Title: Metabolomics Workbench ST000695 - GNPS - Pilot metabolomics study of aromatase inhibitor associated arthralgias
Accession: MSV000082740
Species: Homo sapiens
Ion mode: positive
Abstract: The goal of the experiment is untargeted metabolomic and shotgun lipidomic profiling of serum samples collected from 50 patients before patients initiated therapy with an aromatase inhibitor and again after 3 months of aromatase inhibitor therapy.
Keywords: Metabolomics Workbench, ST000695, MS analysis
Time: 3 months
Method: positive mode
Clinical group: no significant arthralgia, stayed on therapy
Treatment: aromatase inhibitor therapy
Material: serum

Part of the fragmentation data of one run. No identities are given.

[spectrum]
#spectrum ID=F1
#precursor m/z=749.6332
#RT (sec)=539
   ProductMz    Rel. Int.
    264.2681          211
    282.2816           36
    432.3529           33
    433.3552           37
    602.6357           24
    614.6268           79
    632.6324          999
    650.6458          262
    749.6243          543

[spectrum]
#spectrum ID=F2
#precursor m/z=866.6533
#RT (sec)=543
   ProductMz    Rel. Int.
    184.0734           81
    217.0186           62
    672.6288          999
    771.3176           29
    806.6109           21
    807.6293           47
    808.5871          233
    831.7158           22
    849.7507           26

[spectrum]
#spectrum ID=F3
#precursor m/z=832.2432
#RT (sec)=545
   ProductMz    Rel. Int.
    184.0728           49
    221.0842           41
    266.9999           18
    281.0521           81
    299.0563           15
    326.9670           21
    341.0204           36
    355.0702          232
    415.0349           32
    429.0871           45
    503.1100           32
    575.5094           16
    577.1301           25
    649.5196           23
    709.3878           16
    772.6215           24
    773.5163           19
    832.2432          999

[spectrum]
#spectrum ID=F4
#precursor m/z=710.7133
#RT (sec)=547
   ProductMz    Rel. Int.
     59.0621          125
    264.2705           11
    278.2826           21
    279.2907           23
    438.3601            6
    465.3975           13
    479.4068            6
    551.4979           30
    629.6498           25
    634.6461           19
    646.6357           10
    646.9001            7
    647.6502          231
    652.6531           27
    665.6656           72
    675.4293           19
    693.4676            6
    710.7165          999

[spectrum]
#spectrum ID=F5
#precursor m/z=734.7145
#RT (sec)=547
   ProductMz    Rel. Int.
    184.0735           49
    263.2352           22
    361.3064           24
    435.3477           60
    437.3630          214
    461.3626          254
    463.3799           74
    547.4707           48
    547.4954           21
    575.5052          999
    635.6513           35
    699.5926           62
    716.7058           21
    717.6014           36
    734.7205           69

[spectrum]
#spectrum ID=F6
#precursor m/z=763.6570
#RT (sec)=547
   ProductMz    Rel. Int.
     59.0627          127
     59.0735           33
    184.0735          379
    185.0777          141
    278.2879          126
    419.3391           36
    432.3470           49
    437.3634           37
    447.3716           81
    575.5085           42
    616.6467           58
    628.6369          158
    646.6508          999
    647.6207           67
    664.6292           30
    664.6625          202
    664.7015           46
    763.6639          739

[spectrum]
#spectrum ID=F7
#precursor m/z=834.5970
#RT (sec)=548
   ProductMz    Rel. Int.
    184.0733           74
    535.4301           16
    537.4440           21
    547.4736           16
    549.4872           20
    561.4611           35
    563.4708           11
    575.4905           13
    577.5212           25
    589.4846           17
    651.5349           34
    683.5900           13
    774.5867           12
    775.4798           12
    775.5286           54
    817.6748           20
    817.7369           20
    834.5963          999

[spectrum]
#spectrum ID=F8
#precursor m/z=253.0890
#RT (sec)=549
   ProductMz    Rel. Int.
     59.0630          381
     88.9381           21
    114.9520           21
    116.9684          615
    134.9781           53
    152.9881           23
    195.0359          999
    253.0900          105

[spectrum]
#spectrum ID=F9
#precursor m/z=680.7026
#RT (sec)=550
   ProductMz    Rel. Int.
     59.0625          112
    295.2280           27
    369.3509          120
    383.3297           38
    439.2080           37
    495.2653          196
    551.3282          222
    607.3912          318
    635.6475           32
    645.5677           21
    662.6701           58
    663.4532          999
    680.7015          864

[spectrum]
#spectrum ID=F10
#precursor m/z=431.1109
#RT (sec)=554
   ProductMz    Rel. Int.
    116.9677          147
    134.9780           28
    195.0356          580
    237.0827          999
    431.1103           96

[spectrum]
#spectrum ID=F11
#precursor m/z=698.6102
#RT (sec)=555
   ProductMz    Rel. Int.
    123.1188            9
    135.1161           14
    161.1320           15
    287.2760           12
    360.3503           72
    367.3369           49
    369.3520          400
    425.3641           17
    439.3629           11
    439.3818            9
    453.3737           10
    481.4255           14
    640.6308          155
    647.5738           26
    647.6156           13
    663.5626           14
    698.6006          999

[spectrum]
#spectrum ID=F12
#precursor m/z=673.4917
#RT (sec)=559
   ProductMz    Rel. Int.
    195.0349           22
    358.3381          201
    369.3533           30
    479.3110           63
    638.6121          999
    638.6695           30
    639.6489           70
    673.4871           92

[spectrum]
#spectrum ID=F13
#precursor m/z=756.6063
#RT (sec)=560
   ProductMz    Rel. Int.
    100.1164            9
    184.0721           71
    337.2415          231
    355.2472           61
    397.3011           19
    416.3083           18
    483.3669           10
    483.3820           16
    636.5419           12
    694.3887            8
    696.5863          400
    721.6209            8
    721.6437            8
    756.6065          999

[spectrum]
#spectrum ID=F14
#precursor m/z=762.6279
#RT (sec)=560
   ProductMz    Rel. Int.
    184.0731          104
    343.2602           31
    463.3796          210
    465.3947          481
    467.4069           33
    489.4056           46
    491.4114          212
    493.4212           32
    517.4301          120
    519.4411          127
    545.4549          208
    547.4755          141
    573.4879          214
    575.5065           62
    601.5200          256
    680.6158          999
    702.5861           26
    745.6370           95

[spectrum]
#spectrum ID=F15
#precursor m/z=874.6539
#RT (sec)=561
   ProductMz    Rel. Int.
    195.0368           23
    217.0173          361
    577.5122           22
    680.6177          999
    874.6498          716

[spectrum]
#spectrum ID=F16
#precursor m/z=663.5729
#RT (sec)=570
   ProductMz    Rel. Int.
    147.1161           36
    161.1235           36
    203.1803           35
    215.1834           22
    219.2057           26
    243.2146           24
    259.2432           24
    277.2149           95
    287.2666           27
    293.2098           33
    294.2136           37
    295.2290          291
    369.3512          775
    439.1988           48
    495.2706           64
    551.3306           91
    607.3907          112
    663.5635          999

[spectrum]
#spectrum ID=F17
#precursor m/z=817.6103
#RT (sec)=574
   ProductMz    Rel. Int.
     59.0631           19
    184.0735           69
    185.0767           10
    494.4236            9
    518.4356           17
    519.4401           13
    520.4514           10
    521.4575           10
    522.4467           14
    523.4622           12
    548.4643            9
    600.4896            9
    601.5085           11
    602.5202            8
    759.5735          137
    782.7512           13
    800.6797           15
    817.6144          999

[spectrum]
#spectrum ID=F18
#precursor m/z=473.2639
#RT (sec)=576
   ProductMz    Rel. Int.
     59.0641          195
    116.9675          120
    134.9852           64
    195.0345          953
    237.0820          469
    279.0907          279
    473.2671          999

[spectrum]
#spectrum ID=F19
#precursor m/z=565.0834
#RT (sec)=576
   ProductMz    Rel. Int.
    116.9694           29
    195.0359          242
    268.9456           30
    310.9977           69
    329.0099          110
    353.0399           23
    371.0536          999
    565.0832           95

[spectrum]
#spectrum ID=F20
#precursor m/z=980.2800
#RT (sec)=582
   ProductMz    Rel. Int.
    184.0759           24
    221.0810            9
    221.0921           20
    281.0523           51
    295.1057           32
    299.0633           15
    341.0208           40
    355.0672           86
    369.1307            8
    415.0445           23
    429.0886          165
    503.1052          125
    651.1481           10
    786.5957          196
    963.2234            8
    963.2533           24
    977.1232           18
    980.2776          999

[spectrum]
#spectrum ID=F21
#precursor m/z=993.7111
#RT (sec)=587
   ProductMz    Rel. Int.
    116.9671           48
    195.0351          939
    648.5074           41
    799.6822           21
    832.7039           21
    848.6903           21
    993.7206          999

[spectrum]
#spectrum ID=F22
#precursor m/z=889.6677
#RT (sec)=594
   ProductMz    Rel. Int.
    574.4955           13
    575.4987           11
    575.5179            6
    576.5023           38
    577.5201           16
    578.5209           16
    601.5211           54
    602.5209          132
    603.5305           10
    872.7386           20
    874.6917           20
    886.9094            5
    889.6693          999

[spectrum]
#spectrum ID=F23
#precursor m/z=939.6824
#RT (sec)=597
   ProductMz    Rel. Int.
    550.4895           38
    577.5227           43
    578.5228           61
    602.5119           48
    603.5266          118
    604.5438          111
    616.4951           37
    618.5262           43
    625.5210           80
    626.5257          218
    627.5353          214
    628.5363          458
    630.5553           58
    640.4954           38
    666.5248           47
    904.7703           44
    922.7595          199
    939.6763          999

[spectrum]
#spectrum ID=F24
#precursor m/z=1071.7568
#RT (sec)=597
   ProductMz    Rel. Int.
    116.9680           57
    195.0360          993
    599.5139           25
   1071.7543          999

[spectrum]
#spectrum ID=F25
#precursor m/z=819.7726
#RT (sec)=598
   ProductMz    Rel. Int.
    519.4410          253
    520.4447          454
    521.4565          615
    522.4597          999
    523.4712           76
    524.4750          127
    545.4564          258
    546.4600          537
    547.4721          320
    548.4753          663
    550.4900          122
    573.4877          271
    574.4910          650
    575.5027          169
    576.5068          412
    601.5186          143
    602.5224          433
    802.6985          258

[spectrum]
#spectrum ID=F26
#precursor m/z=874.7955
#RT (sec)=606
   ProductMz    Rel. Int.
     59.0634           54
    563.5098           54
    573.4895           64
    574.4866          200
    575.4962          353
    576.5007          588
    577.5063          688
    578.5132          302
    579.5157          187
    581.5353           42
    598.4905           84
    599.4994          179
    600.5012          309
    601.5012          331
    602.5173          143
    603.5159          137
    839.7265           87
    857.7327          999

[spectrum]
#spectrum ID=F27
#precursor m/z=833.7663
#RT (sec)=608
   ProductMz    Rel. Int.
    521.4537          227
    534.4620          369
    535.4742          376
    536.4755          844
    537.4873          221
    538.4905          367
    547.4711          320
    549.4856          250
    559.4742          262
    560.4738          530
    561.4854          246
    562.4908          594
    573.4851          272
    574.4890          561
    575.5024          617
    576.5070          999
    588.5067          215
    816.7168          300

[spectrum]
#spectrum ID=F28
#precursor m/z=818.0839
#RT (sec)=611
   ProductMz    Rel. Int.
    184.0759          475
    185.0762          105
    252.2670          330
    518.5305          939
    518.5652          131
    519.4526          351
    520.5276           44
    521.4666           88
    782.7043          269
    782.7329          269
    800.7743          999
    800.8076          315
    800.8256           54

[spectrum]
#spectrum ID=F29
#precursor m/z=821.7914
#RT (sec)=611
   ProductMz    Rel. Int.
    263.2374           30
    521.4578          430
    522.4611          674
    523.4730          532
    524.4760          807
    547.4731          610
    548.4762          999
    549.4885          346
    550.4917          645
    552.5081           25
    575.5040          473
    576.5073          911
    577.5195          101
    578.5233          242
    603.5348           53
    604.5391          160
    804.7159           88
    819.1008           38

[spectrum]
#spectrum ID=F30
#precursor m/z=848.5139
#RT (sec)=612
   ProductMz    Rel. Int.
    263.2363           35
    264.2411           27
    547.4723          196
    548.4762          567
    549.4830          833
    550.4914          999
    551.4941          839
    573.4876          203
    574.4915          674
    575.4968          851
    576.5068          714
    577.5101          701
    601.5184          120
    602.5229          456
    603.5266          535
    813.7211           45
    831.7346          260
    846.0304           41

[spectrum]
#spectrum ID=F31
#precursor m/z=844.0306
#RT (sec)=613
   ProductMz    Rel. Int.
    184.0742          987
    509.4563          117
    523.4656          119
    544.5351          728
    544.5561          546
    546.5635          365
    547.4658          547
    549.4874          366
    571.4919          373
    572.5872          932
    573.4843          684
    577.5093          999
    578.5311          375
    827.6874          299

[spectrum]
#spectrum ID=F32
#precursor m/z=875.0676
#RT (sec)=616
   ProductMz    Rel. Int.
    263.2373           45
    264.2419           33
    313.2746           22
    573.4888          101
    574.4931          352
    575.4996          678
    576.5068          952
    577.5099          999
    578.5229          191
    579.5264          186
    599.5051          212
    600.5079          717
    601.5113          890
    602.5237          245
    603.5270          313
    839.7419           84
    857.7515          726
    871.9697           54

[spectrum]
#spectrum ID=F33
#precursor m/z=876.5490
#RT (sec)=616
   ProductMz    Rel. Int.
    574.4879          112
    575.4984          279
    576.5045          628
    577.5089          959
    578.5149          999
    579.5174          615
    580.5292          128
    581.5339           68
    599.5061           40
    600.5096          207
    601.5109          499
    602.5151          703
    603.5165          508
    604.5302          151
    605.5317          101
    841.7426           57
    858.7524           92
    859.7582          638

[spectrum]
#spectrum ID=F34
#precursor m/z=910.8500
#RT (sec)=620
   ProductMz    Rel. Int.
    262.2545           81
    287.2373           82
    563.5049          190
    577.5218           50
    589.5220          999
    591.5378          108
    601.5216           64
    611.5066          211
    612.6102          129
    613.5226          187
    623.5071          222
    625.5195          154
    630.6202           96
    637.5218           79
    651.5388           53
    828.7184           81
    892.8530          737
    893.7622          360

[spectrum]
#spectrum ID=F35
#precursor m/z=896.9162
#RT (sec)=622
   ProductMz    Rel. Int.
    203.1787           60
    269.2300           47
    287.2376           67
    311.2380           73
    313.2743          121
    549.4859          286
    551.5037          999
    561.4925           60
    563.5048           60
    575.5037          930
    577.5195          258
    587.5027           41
    597.4854          191
    599.5012          382
    601.5217          208
    623.5027          732
    625.5179           75
    879.7407          458

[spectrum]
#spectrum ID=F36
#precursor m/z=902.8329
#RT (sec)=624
   ProductMz    Rel. Int.
    578.5157           56
    579.5295           93
    580.5265           92
    581.5295           79
    601.5173          240
    602.5230          803
    603.5276          999
    604.5370          344
    605.5409          553
    628.5267           38
    885.7833          245

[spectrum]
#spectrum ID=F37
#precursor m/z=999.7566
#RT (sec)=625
   ProductMz    Rel. Int.
    116.9660           43
    143.1199          104
    195.0361          999
    575.5109          164
    577.5132           95
    578.5091           67
    601.5215          225
    853.7255           57
    879.7299          118
    879.7742           66
    922.6609           70
    922.6937           48
    939.7578          486
    957.7421           69
    982.6337           44
    982.6717           97
    982.7042          280
    999.7483          633

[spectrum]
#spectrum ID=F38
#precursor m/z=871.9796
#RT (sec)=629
   ProductMz    Rel. Int.
    250.2542          184
    572.5754          999
    573.4758          111
    573.5096          139
    574.4784           84
    574.5079          111
    574.6075          237
    575.5030          536
    577.5146          182
    598.4893          114
    598.5848          284
    599.5054          541
    600.6199           85
    601.5367          171
    813.5962           99
    854.7277          272
    854.8212          318
    855.7224          136

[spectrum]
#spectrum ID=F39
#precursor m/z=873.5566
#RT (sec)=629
   ProductMz    Rel. Int.
    262.2263           67
    313.2787           85
    551.4974          157
    551.5095           60
    552.5128          266
    573.4867          249
    574.4932          476
    575.5068          859
    576.5046          999
    577.5211          368
    578.5248          311
    599.5038          436
    600.5093          944
    601.5190          355
    602.5172          250
    602.5446           64
    604.5491           60
    856.7513          533

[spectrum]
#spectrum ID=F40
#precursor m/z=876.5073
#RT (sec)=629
   ProductMz    Rel. Int.
    263.2388           35
    264.2426           29
    265.2528           28
    575.5059          384
    576.5086          998
    577.5139          999
    578.5237          921
    579.5272          721
    601.5217          343
    602.5248          997
    603.5280          899
    604.5417          114
    605.5433          115
    841.7577           40
    858.7623           39
    859.7690          253
    873.9778           34

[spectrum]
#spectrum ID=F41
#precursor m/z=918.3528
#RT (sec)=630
   ProductMz    Rel. Int.
    611.8992           22
    612.8879          177
    613.8922          999
    614.9000          175
    918.3527          765

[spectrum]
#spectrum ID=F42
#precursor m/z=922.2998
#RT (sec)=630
   ProductMz    Rel. Int.
    577.5244           12
    612.8901           12
    613.8934           50
    614.8977           30
    615.8994           40
    616.9017           48
    617.9086           42
    634.8638            5
    922.3062          999

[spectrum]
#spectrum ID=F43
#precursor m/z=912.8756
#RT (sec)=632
   ProductMz    Rel. Int.
    264.2680          127
    287.2373           77
    589.5225           71
    591.5359          748
    608.8617           88
    609.8658          102
    610.8728           83
    611.8774           52
    613.5193          185
    614.6247          145
    615.5337           51
    625.5214          185
    627.5338           62
    630.6179           58
    632.6370           50
    639.5334           49
    894.8652          999
    895.7762          171

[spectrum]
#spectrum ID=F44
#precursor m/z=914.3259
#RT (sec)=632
   ProductMz    Rel. Int.
    589.5217           14
    591.5329           15
    592.5397           27
    593.5430           12
    601.5175           29
    608.8599           24
    609.8660          288
    610.8728          321
    611.8817          239
    612.8868          138
    613.8911           50
    615.5344           46
    617.5504           35
    627.5363           12
    895.8723           49
    896.8788           22
    897.7936           16
    914.3300          999

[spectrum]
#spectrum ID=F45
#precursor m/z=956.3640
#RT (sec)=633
   ProductMz    Rel. Int.
     59.0637           81
    100.1123           81
    577.5145           19
    578.5254           42
    601.5198           63
    603.5137           21
    603.5425           44
    654.5404           20
    656.5436           28
    673.5182           37
    762.5881           36
    896.7610           19
    920.9071           19
    938.8193           53
    939.8036           29
    939.8969           48
    953.7944           49
    956.3609          999

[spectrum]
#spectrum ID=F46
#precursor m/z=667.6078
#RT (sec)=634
   ProductMz    Rel. Int.
    147.1180           33
    148.1212           21
    162.1344           28
    176.1516           23
    244.2157           26
    245.2201           21
    368.3391           24
    369.3544          312
    370.3561          839
    371.3587          999
    372.3632          466
    650.5804           24
    667.6136          463

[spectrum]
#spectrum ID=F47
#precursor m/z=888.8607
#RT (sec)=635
   ProductMz    Rel. Int.
    263.2375           23
    575.5055          112
    577.5196           49
    587.5053           58
    589.5211          999
    591.5364          738
    601.5212          742
    603.5367          315
    615.5366          165
    617.5505           22
    853.7693           20
    871.7785          137
    885.9476           22

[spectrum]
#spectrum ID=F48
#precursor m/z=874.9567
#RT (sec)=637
   ProductMz    Rel. Int.
    263.2375           29
    313.2740           21
    551.5005           27
    573.4885           27
    575.5042          999
    577.5192          874
    601.5193          977
    603.5351          124
    839.7482           21
    857.7584          107

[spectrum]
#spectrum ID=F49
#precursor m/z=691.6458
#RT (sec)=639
   ProductMz    Rel. Int.
    147.1177           25
    161.1332           26
    369.3529          789
    370.3564          999
    674.5961           23

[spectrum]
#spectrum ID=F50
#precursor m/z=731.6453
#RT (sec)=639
   ProductMz    Rel. Int.
     59.0635          190
    161.1302           24
    184.0719          132
    233.2295           22
    259.2435           31
    369.3481          207
    369.3889           37
    370.3577          220
    731.6461          999

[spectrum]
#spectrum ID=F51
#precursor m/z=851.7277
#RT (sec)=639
   ProductMz    Rel. Int.
    549.4899           31
    550.4933           53
    551.5054          410
    552.5085          681
    577.5208          632
    578.5235          999
    580.5363           42
    606.5567           27
    834.7621           28

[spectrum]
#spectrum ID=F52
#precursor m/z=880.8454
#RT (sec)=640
   ProductMz    Rel. Int.
    576.5099           24
    577.5183          113
    578.5203          369
    579.5253          784
    580.5290          999
    581.5319          590
    582.5421           51
    583.5458           27
    603.5382           35
    604.5384          172
    605.5394          448
    606.5439          603
    607.5473          441
    863.7855           60

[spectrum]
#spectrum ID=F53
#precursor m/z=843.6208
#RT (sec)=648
   ProductMz    Rel. Int.
    116.9683           45
    195.0362          999
    785.5977           22
    843.6111          256

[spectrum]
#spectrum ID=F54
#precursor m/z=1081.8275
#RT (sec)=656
   ProductMz    Rel. Int.
    116.9665           41
    195.0361          714
    579.5380           15
    887.7362           26
    887.7824           21
   1081.8337          999

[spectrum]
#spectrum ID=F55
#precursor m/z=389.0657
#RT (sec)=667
   ProductMz    Rel. Int.
    116.9678          299
    134.9789           38
    195.0360          999
    371.0533          189
    389.0659           61

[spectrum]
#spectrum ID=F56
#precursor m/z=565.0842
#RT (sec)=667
   ProductMz    Rel. Int.
    116.9688           22
    195.0361          240
    268.9443           29
    310.9988           62
    329.0064          126
    353.0465           34
    371.0542          999
    565.0905           77

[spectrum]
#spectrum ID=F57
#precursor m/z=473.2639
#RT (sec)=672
   ProductMz    Rel. Int.
     59.0627          225
    116.9683          167
    134.9778           34
    152.9872           20
    195.0356          834
    201.0490           25
    237.0835          955
    279.0951          195
    388.2038           21
    473.2669          999

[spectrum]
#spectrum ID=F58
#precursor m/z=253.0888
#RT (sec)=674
   ProductMz    Rel. Int.
     59.0636          376
     88.9367           20
    114.9528           22
    116.9685          664
    134.9792           53
    195.0370          999

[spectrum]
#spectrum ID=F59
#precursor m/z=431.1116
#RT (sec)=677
   ProductMz    Rel. Int.
    116.9693          150
    134.9781           22
    152.9899           20
    195.0364          675
    237.0835          999
    431.1107          134

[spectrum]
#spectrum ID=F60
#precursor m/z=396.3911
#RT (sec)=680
   ProductMz    Rel. Int.
     57.0732           65
     59.0620          859
     59.0849           99
     87.0484           96
    101.0579          281
    115.0785           83
    149.0230          999
    159.0682           87
    250.1948          245
    261.1491          209
    325.2209          275
    343.2275           96
    343.2445           64
    361.2349          262
    361.2872          131
    379.2047           67
    379.2446          704
    396.3955          647

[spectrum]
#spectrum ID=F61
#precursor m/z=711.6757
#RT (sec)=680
   ProductMz    Rel. Int.
     59.0632          516
    369.3456          137
    378.1833           35
    676.4597          231
    693.4688           94
    711.6727          999

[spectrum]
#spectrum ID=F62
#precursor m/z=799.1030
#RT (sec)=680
   ProductMz    Rel. Int.
    217.0179          482
    393.0381           44
    411.0480          999
    587.0807           43
    605.0786          295
    799.1142          165

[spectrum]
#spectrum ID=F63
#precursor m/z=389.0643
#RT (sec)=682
   ProductMz    Rel. Int.
    116.9682          261
    134.9784           40
    195.0367          999
    371.0546          225
    389.0667           62

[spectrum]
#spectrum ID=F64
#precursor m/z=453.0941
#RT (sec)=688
   ProductMz    Rel. Int.
    195.0364           24
    217.0192          379
    217.1057           21
    259.0641          999
    332.9624           36
    371.1721           24
    453.0916          359

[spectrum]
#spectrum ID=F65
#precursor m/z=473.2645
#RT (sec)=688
   ProductMz    Rel. Int.
     59.0624          191
    116.9684          103
    134.9801           24
    195.0363          640
    237.0824          633
    279.0933          136
    413.0879           19
    473.2641          999

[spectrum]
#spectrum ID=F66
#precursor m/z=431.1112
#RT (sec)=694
   ProductMz    Rel. Int.
    116.9678          135
    134.9785           27
    195.0359          642
    237.0831          999
    431.1117           96

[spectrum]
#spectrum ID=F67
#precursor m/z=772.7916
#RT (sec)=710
   ProductMz    Rel. Int.
     97.1023           29
    111.1166           26
    125.1326           27
    184.0737           90
    279.2326           42
    298.2736           30
    475.5232          485
    492.5486           61
    571.6162           33
    643.6350           37
    755.7612          925
    772.7894          999

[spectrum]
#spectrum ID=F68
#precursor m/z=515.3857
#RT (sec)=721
   ProductMz    Rel. Int.
     59.0629          136
    116.9675           35
    195.0358          247
    217.0198           84
    237.0832          291
    238.9998          265
    239.0933           35
    312.2608           18
    321.2078           32
    321.2400           77
    437.2101           61
    455.0101          602
    455.1104           38
    455.1934           27
    455.2190          145
    457.1091           38
    498.4585           68
    515.3810          999

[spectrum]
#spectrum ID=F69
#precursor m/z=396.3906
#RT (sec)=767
   ProductMz    Rel. Int.
     59.0628          999
     71.0870           39
    101.0602          291
    113.1329           32
    115.0749           43
    149.0235          664
    195.0352           41
    249.0777           61
    250.1866           58
    261.1504           65
    325.2223           55
    343.2283          101
    361.2355          115
    378.1941           92
    379.2105          337
    379.2501          335
    379.3074           33
    396.3946          394

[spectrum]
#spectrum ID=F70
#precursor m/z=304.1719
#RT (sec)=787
   ProductMz    Rel. Int.
     69.0359           69
     91.0538           22
     98.9771           34
    104.9931           28
    111.1176           44
    113.0601          999
    133.0999           21
    183.9521           32
    199.1697           43
    244.0120           27
    262.9827           60
    268.1575           27
    268.1913           23
    269.1524           20
    269.1749           37
    286.1615           45
    287.1514          185
    287.2172           33

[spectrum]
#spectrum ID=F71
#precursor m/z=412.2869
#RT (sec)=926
   ProductMz    Rel. Int.
     87.0443           55
    100.1137           32
    117.0924           36
    195.0353           88
    196.0398           49
    203.1261           37
    217.0178          999
    218.0214          981
    232.9830          171
    250.9911           36
    293.0039          178
    310.9762           94
    311.0118           33
    352.0405          128
    367.2682           34
    371.1643           52
    395.2642          302
    395.3889           48

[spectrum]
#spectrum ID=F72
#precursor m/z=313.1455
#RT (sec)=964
   ProductMz    Rel. Int.
     59.0641           71
     62.9841           28
     65.0417           35
     91.0554          840
    105.0299          119
    149.0231          999
    187.0362           63
    205.0893          248
    226.9883           94
    269.0358          120
    296.1981          144

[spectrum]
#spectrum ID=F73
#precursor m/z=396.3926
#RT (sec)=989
   ProductMz    Rel. Int.
     59.0629          999
    101.0604          240
    149.0234          572
    217.1448           32
    249.0751           63
    250.1887           59
    261.1490           66
    268.1998           35
    295.1935           33
    325.2198          109
    336.0585           31
    343.2285           49
    351.2381           56
    361.2290           69
    378.1947           73
    379.2160          286
    379.2479          310
    396.3943          503

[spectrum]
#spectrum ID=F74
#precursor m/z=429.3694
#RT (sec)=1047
   ProductMz    Rel. Int.
     59.0627          212
    116.9673          190
    165.0873          115
    193.0592           98
    195.0354          808
    217.0173          126
    234.9889          160
    235.0664          326
    268.9548          202
    310.9860          132
    329.0135          196
    366.1440          171
    370.9606          108
    371.0558          999
    371.1714          129
    383.3323          854
    412.3366          106
    429.3750          448

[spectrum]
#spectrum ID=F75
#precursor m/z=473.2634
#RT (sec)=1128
   ProductMz    Rel. Int.
     59.0632          121
    116.9670           58
    195.0350          256
    237.0863           69
    279.0938          235
    473.2646          999

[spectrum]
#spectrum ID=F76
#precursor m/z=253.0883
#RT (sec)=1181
   ProductMz    Rel. Int.
     59.0629          382
     88.9380           28
    114.9518           27
    116.9681          684
    134.9785           48
    152.9881           22
    195.0361          999
    236.1707           36
    253.0909          130
